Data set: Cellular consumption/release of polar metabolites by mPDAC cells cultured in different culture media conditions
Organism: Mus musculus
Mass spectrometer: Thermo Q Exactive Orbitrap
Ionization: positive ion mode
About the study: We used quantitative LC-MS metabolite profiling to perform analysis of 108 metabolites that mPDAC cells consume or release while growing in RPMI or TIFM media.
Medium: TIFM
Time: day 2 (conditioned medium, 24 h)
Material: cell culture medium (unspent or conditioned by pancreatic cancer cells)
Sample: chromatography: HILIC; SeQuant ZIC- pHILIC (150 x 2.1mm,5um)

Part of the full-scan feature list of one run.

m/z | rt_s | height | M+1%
300.244 | 464 | 2.1e5 | -
118.103 | 464 | 1.5e5 | -
224.129 | 464 | 1.3e5 | -
553.793 | 464 | 1.1e5 | -
253.123 | 464 | 8.9e4 | -
273.101 | 464 | 7.6e4 | -
250.887 | 464 | 6.7e4 | -
174.088 | 464 | 6.3e4 | -
344.229 | 464 | 6.1e4 | -
237.908 | 464 | 5.5e4 | -
174.113 | 464 | 5.0e4 | -
204.107 | 465 | 1.8e5 | -
120.093 | 465 | 1.5e5 | -
118.054 | 465 | 1.1e5 | -
248.114 | 465 | 1.0e5 | -
104.067 | 465 | 8.9e4 | -
292.118 | 465 | 8.9e4 | -
526.433 | 465 | 7.0e4 | -
204.099 | 465 | 7.0e4 | -
130.050 | 467 | 1.7e5 | -
315.159 | 467 | 1.5e5 | -
216.050 | 467 | 1.3e5 | -
187.108 | 467 | 8.5e4 | -
176.129 | 467 | 7.6e4 | -
238.200 | 467 | 7.0e4 | -
246.134 | 467 | 6.3e4 | -
75.114 | 467 | 5.5e4 | -
193.095 | 467 | 4.7e4 | -
175.023 | 468 | 4.0e5 | -
153.041 | 468 | 1.9e5 | -
197.005 | 468 | 1.7e5 | -
217.119 | 468 | 9.6e4 | -
134.091 | 468 | 8.9e4 | -
144.066 | 468 | 7.1e4 | -
298.177 | 468 | 4.8e4 | -
152.102 | 470 | 4.0e5 | -
631.124 | 470 | 9.3e4 | -
238.032 | 470 | 8.2e4 | -
199.145 | 470 | 6.5e4 | -
170.118 | 470 | 6.5e4 | -
400.888 | 471 | 2.1e5 | -
175.072 | 471 | 1.2e5 | -
158.082 | 471 | 1.0e5 | -
226.108 | 471 | 9.2e4 | -
151.097 | 471 | 8.1e4 | -
284.100 | 473 | 9.0e5 | -
99.056 | 473 | 4.6e5 | -
128.954 | 473 | 4.1e5 | -
132.067 | 473 | 3.4e5 | -
226.149 | 473 | 2.5e5 | -
424.035 | 473 | 1.5e5 | -
416.216 | 473 | 9.1e4 | -
399.892 | 473 | 7.2e4 | -
172.117 | 474 | 6.5e5 | -
117.068 | 474 | 6.2e5 | -
152.057 | 474 | 5.6e5 | -
257.125 | 474 | 2.6e5 | -
274.275 | 474 | 2.3e5 | -
154.045 | 474 | 1.6e5 | -
267.159 | 474 | 1.6e5 | -
136.097 | 474 | 1.4e5 | -
440.386 | 474 | 1.4e5 | -
227.133 | 474 | 1.1e5 | -
216.099 | 475 | 2.8e5 | -
419.285 | 475 | 2.1e5 | -
865.323 | 475 | 1.6e5 | -
115.123 | 475 | 1.2e5 | -
306.082 | 476 | 4.4e5 | -
165.105 | 476 | 2.8e5 | -
283.123 | 476 | 2.6e5 | -
415.212 | 476 | 2.5e5 | -
169.134 | 476 | 2.3e5 | -
85.207 | 476 | 1.3e5 | -
103.912 | 476 | 1.0e5 | -
121.099 | 477 | 9.0e5 | -
74.097 | 477 | 6.0e5 | -
182.112 | 477 | 5.4e5 | -
116.091 | 477 | 5.3e5 | -
194.049 | 477 | 3.9e5 | -
453.406 | 477 | 2.4e5 | -
98.825 | 477 | 1.5e5 | -
108.151 | 477 | 1.4e5 | -
237.907 | 477 | 1.2e5 | -
122.085 | 479 | 7.4e5 | -
121.075 | 479 | 6.9e5 | -
141.114 | 479 | 6.6e5 | -
121.095 | 479 | 4.7e5 | -
237.197 | 479 | 4.1e5 | -
160.035 | 479 | 3.1e5 | -
128.709 | 479 | 2.0e5 | -
197.556 | 479 | 1.9e5 | -
469.812 | 479 | 1.8e5 | -
433.243 | 479 | 1.7e5 | -
290.270 | 479 | 1.5e5 | -
80.151 | 479 | 1.3e5 | -
152.034 | 479 | 1.3e5 | -
86.420 | 479 | 1.1e5 | -
354.203 | 480 | 3.5e5 | -
424.008 | 480 | 2.6e5 | -
73.075 | 480 | 2.0e5 | -
